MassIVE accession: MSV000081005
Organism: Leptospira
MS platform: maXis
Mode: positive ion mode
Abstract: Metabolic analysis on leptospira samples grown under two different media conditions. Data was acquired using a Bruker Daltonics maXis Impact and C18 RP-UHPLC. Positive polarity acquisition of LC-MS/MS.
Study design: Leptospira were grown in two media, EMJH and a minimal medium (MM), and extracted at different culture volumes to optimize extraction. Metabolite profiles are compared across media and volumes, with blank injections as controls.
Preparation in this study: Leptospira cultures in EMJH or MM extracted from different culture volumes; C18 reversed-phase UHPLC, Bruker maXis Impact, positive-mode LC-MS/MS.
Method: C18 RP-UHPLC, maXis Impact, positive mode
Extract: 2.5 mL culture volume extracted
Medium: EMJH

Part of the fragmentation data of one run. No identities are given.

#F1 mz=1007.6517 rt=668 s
[89.0599;5  133.0866;10  177.1129;4  265.2536;5  283.2648;7  309.2805;100  310.2835;23  1005.1766;5  1005.6742;7  1007.6517;64]

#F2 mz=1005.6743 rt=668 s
[89.0601;5  133.0869;9  177.1136;4  265.2538;4  283.2651;7  309.2802;100  310.2847;22  1003.1888;3  1003.6804;3  1005.6716;8]

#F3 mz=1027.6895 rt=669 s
[133.0862;9  177.1129;4  283.2663;3  307.2644;3  309.2808;100  310.2840;22  525.2877;3  1025.1984;3  1025.6995;3  1027.6857;6]

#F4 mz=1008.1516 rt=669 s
[89.0598;5  133.0871;9  265.2543;4  283.2647;6  309.2806;100  310.2839;23  1005.1714;5  1005.6746;7  1006.1697;6  1008.1536;80]

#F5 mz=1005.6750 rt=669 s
[89.0599;4  133.0869;8  177.1131;4  265.2549;4  283.2657;4  309.2802;100  310.2840;20  1002.6835;3  1003.1894;3  1005.6777;5]

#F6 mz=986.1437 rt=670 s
[133.0870;8  265.2541;5  283.2652;7  309.2805;100  310.2837;23  525.2893;4  983.1644;5  983.6606;7  984.1625;6  986.1403;84]

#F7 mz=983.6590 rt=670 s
[89.0607;3  133.0870;7  177.1142;4  265.2545;4  283.2633;5  309.2803;100  310.2833;21  525.2903;3  981.1755;3  983.6619;5]

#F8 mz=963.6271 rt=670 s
[89.0600;4  133.0871;8  177.1140;5  265.2535;5  283.2646;9  309.2803;100  310.2832;26  961.1478;5  961.6489;6  963.6259;87]

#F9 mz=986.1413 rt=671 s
[89.0597;4  133.0866;7  177.1135;4  283.2658;5  309.2804;100  310.2841;23  983.1566;5  983.6632;7  984.1646;6  986.1410;89]

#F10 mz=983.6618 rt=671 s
[89.0602;4  133.0868;10  177.1132;4  265.2547;3  283.2646;4  309.2806;100  310.2843;22  311.2874;3  525.2871;3  983.6604;5]

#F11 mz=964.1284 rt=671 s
[133.0868;7  283.2647;7  309.2802;100  310.2843;20  525.2896;3  569.3152;4  961.1461;4  961.6463;5  962.1489;5  964.1265;94]

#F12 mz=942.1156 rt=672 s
[133.0867;6  265.2534;5  283.2641;9  309.2806;100  310.2842;23  481.2634;3  525.2823;4  939.6320;6  940.1285;3  942.1155;81]

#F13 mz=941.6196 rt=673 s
[133.0870;9  265.2543;4  283.2654;5  309.2805;100  310.2839;24  311.2860;4  481.2623;4  525.2923;3  939.6373;4  941.6123;89]

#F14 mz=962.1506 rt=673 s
[89.0599;3  133.0870;8  177.1138;4  265.2549;4  283.2636;3  309.2808;100  310.2846;20  481.2614;3  525.2885;3  962.1511;3]

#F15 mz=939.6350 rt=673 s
[89.0595;3  133.0862;6  177.1137;3  265.2549;4  283.2643;3  309.2802;100  310.2845;19  311.2876;2  481.2617;3  939.6281;4]

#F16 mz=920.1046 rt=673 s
[133.0872;6  177.1139;4  265.2563;4  283.2652;11  309.2805;100  310.2840;25  311.2896;3  481.2613;4  917.6135;3  920.1006;90]

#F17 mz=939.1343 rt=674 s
[89.0598;3  133.0867;8  177.1143;4  265.2540;4  283.2654;3  309.2804;100  310.2834;24  311.2884;3  481.2640;3  525.2888;3]

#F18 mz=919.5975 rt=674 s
[133.0867;6  177.1144;3  265.2538;5  283.2660;6  309.2807;100  310.2841;24  311.2864;3  525.2935;3  917.6199;4  919.5985;90]

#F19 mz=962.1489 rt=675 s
[89.0604;3  133.0872;8  177.1133;5  265.2545;4  283.2643;3  309.2804;100  310.2836;20  481.2615;4  525.2869;4  962.1517;3]

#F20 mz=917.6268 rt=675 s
[89.0602;4  133.0866;6  265.2545;4  283.2656;4  309.2808;100  310.2838;22  311.2882;3  525.2908;3  914.6032;4  914.9384;3]

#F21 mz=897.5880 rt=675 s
[133.0864;8  177.1140;3  265.2546;4  283.2650;8  309.2802;100  310.2835;22  311.2852;4  437.2342;3  481.2627;4  897.5850;83]

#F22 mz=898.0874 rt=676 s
[89.0596;4  133.0869;6  265.2532;5  283.2646;9  309.2810;100  310.2848;24  311.2888;5  437.2365;4  481.2647;3  898.0895;87]

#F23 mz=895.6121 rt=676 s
[89.0602;3  133.0864;7  177.1135;3  265.2541;5  283.2660;5  309.2808;100  310.2838;21  311.2860;3  437.2422;2  481.2633;4]

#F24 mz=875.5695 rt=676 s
[133.0869;4  177.1118;3  265.2544;4  283.2633;9  309.2813;100  310.2845;22  393.2104;3  481.2635;3  873.5792;3  875.5735;82]

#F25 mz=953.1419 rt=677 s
[133.0870;10  283.2641;5  309.2805;100  310.2827;21  919.6014;14  920.1025;15  920.5984;10  950.6158;18  951.1206;23  951.6204;16]

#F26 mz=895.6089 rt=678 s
[89.0602;4  133.0868;7  177.1133;3  265.2533;4  283.2656;4  309.2806;100  310.2839;20  437.2370;2  481.2646;2  525.2864;3]

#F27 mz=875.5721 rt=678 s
[89.0595;3  133.0863;5  265.2531;7  283.2648;10  309.2806;100  310.2839;22  311.2891;4  481.2638;4  525.2971;3  875.5729;94]

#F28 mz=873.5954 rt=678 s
[133.0867;8  135.1178;3  265.2561;5  283.2645;8  309.2804;100  310.2849;21  311.2879;4  870.2449;3  870.5809;4  870.9108;5]

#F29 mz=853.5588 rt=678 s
[89.0600;4  133.0869;7  265.2558;6  283.2648;13  309.2804;100  310.2839;18  311.2854;4  437.2382;3  851.5439;6  853.5616;99]

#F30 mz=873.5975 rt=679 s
[89.0602;5  133.0865;7  265.2539;5  283.2652;7  309.2805;100  310.2846;24  311.2906;4  481.2647;3  525.2891;3  870.5803;3]

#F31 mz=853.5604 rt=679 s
[89.0600;4  133.0860;7  265.2542;8  283.2641;11  309.2805;100  310.2851;25  481.2601;5  525.2891;5  851.5472;6  853.5585;100]

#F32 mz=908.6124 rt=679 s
[133.0869;6  309.2812;100  310.2844;22  875.5760;9  876.0759;9  876.5784;5  905.5960;5  905.9371;6  906.5933;26  907.0938;21]

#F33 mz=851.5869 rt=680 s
[89.0602;4  133.0867;5  265.2532;5  283.2649;8  309.2806;100  310.2841;19  311.2918;2  437.2344;4  481.2618;3  851.5831;3]

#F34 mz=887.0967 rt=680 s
[133.0876;7  283.2648;8  309.2806;100  310.2840;22  854.0602;6  884.5786;22  884.9218;8  885.0811;24  885.2554;7  885.5837;23]

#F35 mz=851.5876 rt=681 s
[89.0608;3  133.0866;7  135.1167;4  265.2538;7  283.2643;8  309.2808;100  310.2837;22  311.2895;4  481.2631;4  525.2885;3]

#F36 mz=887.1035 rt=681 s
[133.0864;7  283.2654;10  309.2804;100  310.2836;22  853.5646;8  884.5807;28  884.9196;10  885.0818;23  885.2587;12  885.5857;22]

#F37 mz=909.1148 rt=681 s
[133.0876;8  309.2810;100  310.2838;21  875.5704;10  876.0718;13  876.5729;6  905.9272;7  906.5887;16  907.0943;17  907.5905;11]

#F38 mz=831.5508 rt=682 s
[95.0851;4  133.0861;4  247.2460;4  265.2541;6  283.2664;8  309.2805;97  310.2831;22  437.2382;3  569.3129;3  831.5482;100]

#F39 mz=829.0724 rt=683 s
[133.0875;5  177.1117;4  265.2543;7  283.2653;7  309.2815;100  310.2841;19  311.2881;5  825.5508;4  825.8799;8  826.2217;4]

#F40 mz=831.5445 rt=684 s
[133.0855;4  135.1173;3  265.2545;4  283.2687;6  309.2808;81  310.2838;16  481.2589;5  525.2895;3  829.4417;2  831.5471;100]

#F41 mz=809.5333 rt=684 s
[133.0886;4  177.1123;5  247.2431;4  265.2529;7  283.2679;6  309.2813;84  310.2844;19  393.2123;3  807.5355;7  809.5323;100]

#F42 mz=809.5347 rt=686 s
[89.0616;3  133.0850;6  265.2553;5  283.2629;3  309.2816;61  310.2845;16  311.2908;3  481.2607;5  807.5430;4  809.5359;100]

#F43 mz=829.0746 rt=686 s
[133.0875;7  265.2551;6  283.2624;6  309.2801;100  310.2856;19  481.2637;4  525.2892;5  825.5423;5  825.8735;5  826.2117;5]

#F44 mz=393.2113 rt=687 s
[377.1812;5  391.1954;27  393.2121;100]

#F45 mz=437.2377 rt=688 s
[435.2219;17  437.2369;100]

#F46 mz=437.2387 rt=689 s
[421.2053;6  435.1720;4  435.2222;19  437.2380;100]

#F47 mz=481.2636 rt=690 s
[479.2454;20  481.2612;100]

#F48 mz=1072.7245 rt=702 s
[283.2639;24  307.2638;23  309.2802;100  310.2848;21  311.2956;16  1068.7195;13  1069.2299;21  1069.7343;17  1070.2284;10  1072.7216;42]

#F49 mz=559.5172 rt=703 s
[559.3835;28  559.5172;100]

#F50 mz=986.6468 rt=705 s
[133.0874;17  281.2512;10  283.2633;18  309.2805;100  310.2853;25  311.2948;38  312.2978;11  984.1713;15  984.6773;24  986.6459;74]

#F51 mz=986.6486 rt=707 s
[283.2632;12  307.2658;12  309.2809;98  310.2827;20  311.2951;42  312.2993;12  983.6638;11  984.1700;16  984.6656;17  986.6475;100]

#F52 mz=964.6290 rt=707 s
[89.0592;8  133.0858;8  283.2648;12  307.2687;8  309.2822;87  310.2859;18  311.2926;34  962.1428;11  962.6608;11  964.6344;100]

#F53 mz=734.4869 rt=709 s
[309.2803;73  310.2838;20  311.2954;6  731.9999;4  734.4879;100]

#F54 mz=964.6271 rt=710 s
[133.0875;5  265.2551;8  283.2643;9  309.2802;71  310.2870;18  311.2959;27  312.3002;6  962.1501;10  962.6577;10  964.6316;100]

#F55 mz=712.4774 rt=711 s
[309.2788;61  310.2822;16  712.4747;100]

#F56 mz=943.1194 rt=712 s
[133.0885;5  177.1144;5  283.2632;13  309.2808;63  310.2831;10  311.2963;36  312.2962;7  939.6402;5  940.1393;7  943.1216;100]

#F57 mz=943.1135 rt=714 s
[133.0868;12  283.2648;11  309.2805;67  310.2848;16  311.2968;30  939.6154;7  940.1511;7  940.6547;9  941.1475;10  943.1222;100]

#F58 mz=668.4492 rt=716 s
[302.1949;6  309.2798;24  668.4490;100]

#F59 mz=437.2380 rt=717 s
[421.2090;6  435.2188;25  437.2372;100]

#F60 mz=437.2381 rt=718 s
[421.2017;4  435.2218;34  437.2369;100]

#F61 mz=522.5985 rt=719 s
[270.3142;2  520.5853;2  522.5992;100]

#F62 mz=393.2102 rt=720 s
[377.1783;5  391.1969;31  393.2099;100]

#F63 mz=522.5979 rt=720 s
[270.3163;4  520.5760;3  522.5985;100]

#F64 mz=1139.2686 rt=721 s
[133.0858;8  283.2633;15  307.2651;20  309.2801;100  310.2837;19  1136.2749;9  1136.7823;8  1137.2759;7  1137.7642;9  1139.2681;58]

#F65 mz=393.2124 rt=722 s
[377.1746;5  391.1972;18  393.2105;100]

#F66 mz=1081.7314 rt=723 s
[133.0862;10  281.2476;16  283.2652;30  307.2630;12  309.2802;100  310.2840;22  1078.7383;8  1079.2358;9  1079.7369;14  1081.7316;42]

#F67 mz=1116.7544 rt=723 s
[283.2639;22  307.2653;23  309.2800;100  310.2832;21  1112.7485;9  1113.2509;11  1113.7594;12  1114.2648;9  1114.7677;9  1116.7526;33]

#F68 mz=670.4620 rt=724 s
[283.2567;4  309.2793;34  310.2847;9  668.4474;24  668.9527;13  670.4655;100]

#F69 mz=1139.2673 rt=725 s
[133.0868;9  283.2653;16  307.2656;24  309.2803;100  310.2838;23  1135.7698;7  1136.2812;10  1136.7831;9  1137.2834;8  1139.2650;56]

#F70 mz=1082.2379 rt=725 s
[281.2495;13  283.2642;29  307.2650;15  309.2804;100  310.2837;22  1079.2480;12  1079.7422;11  1080.2346;9  1080.7180;17  1082.2366;50]

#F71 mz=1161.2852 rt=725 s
[133.0863;7  283.2646;15  307.2637;25  309.2802;100  310.2829;21  1157.7834;9  1158.2914;12  1158.7947;11  1159.2959;8  1161.2815;63]

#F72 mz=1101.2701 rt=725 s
[133.0857;9  281.2487;14  283.2652;33  284.2671;9  307.2644;16  309.2802;100  310.2833;20  311.2921;5  1097.7233;5  1101.2567;10]

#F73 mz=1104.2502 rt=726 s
[133.0868;9  281.2486;11  283.2658;25  307.2649;15  309.2808;100  310.2832;21  1101.2655;9  1101.7539;10  1102.7377;9  1104.2489;50]

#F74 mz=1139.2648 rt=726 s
[133.0868;8  283.2647;12  307.2643;23  309.2804;100  310.2837;22  1135.7666;8  1136.2772;10  1136.7820;10  1137.2842;8  1139.2682;57]

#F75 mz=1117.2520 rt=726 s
[133.0870;8  283.2651;19  307.2651;19  309.2806;100  310.2836;20  1113.7572;8  1114.2666;9  1114.7667;9  1115.7465;10  1117.2556;45]

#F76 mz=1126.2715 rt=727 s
[133.0865;10  281.2490;11  283.2643;27  307.2645;18  309.2804;100  310.2835;20  1123.2748;8  1123.7721;8  1124.7454;11  1126.2605;52]

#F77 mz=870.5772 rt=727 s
[133.0865;5  265.2542;8  283.2654;12  307.2648;7  309.2810;100  310.2830;22  311.2903;6  867.5740;9  868.5734;5  870.5773;42]

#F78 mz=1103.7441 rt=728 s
[133.0863;7  281.2495;11  283.2650;23  284.2685;6  307.2661;16  309.2806;100  310.2839;23  1101.2582;8  1101.7576;9  1103.7458;44]

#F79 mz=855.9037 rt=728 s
[265.2526;6  283.2653;15  307.2639;8  309.2806;100  310.2837;26  311.2946;6  832.2170;9  832.5547;7  853.2298;6  855.9016;49]

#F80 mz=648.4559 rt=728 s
[216.9252;3  309.2786;29  310.2837;7  646.4333;18  646.9368;13  648.4490;100]

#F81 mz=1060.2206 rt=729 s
[133.0878;8  281.2487;10  283.2650;21  307.2639;11  309.2803;100  310.2845;22  1057.6968;12  1058.2086;9  1058.7031;16  1060.2203;37]

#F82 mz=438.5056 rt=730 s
[184.8905;2  214.2580;3  421.2010;4  438.5047;100]

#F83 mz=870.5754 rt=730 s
[265.2537;7  283.2641;13  309.2807;100  310.2833;23  846.5568;8  846.8926;16  847.2314;18  847.5656;10  867.5647;11  870.5751;56]
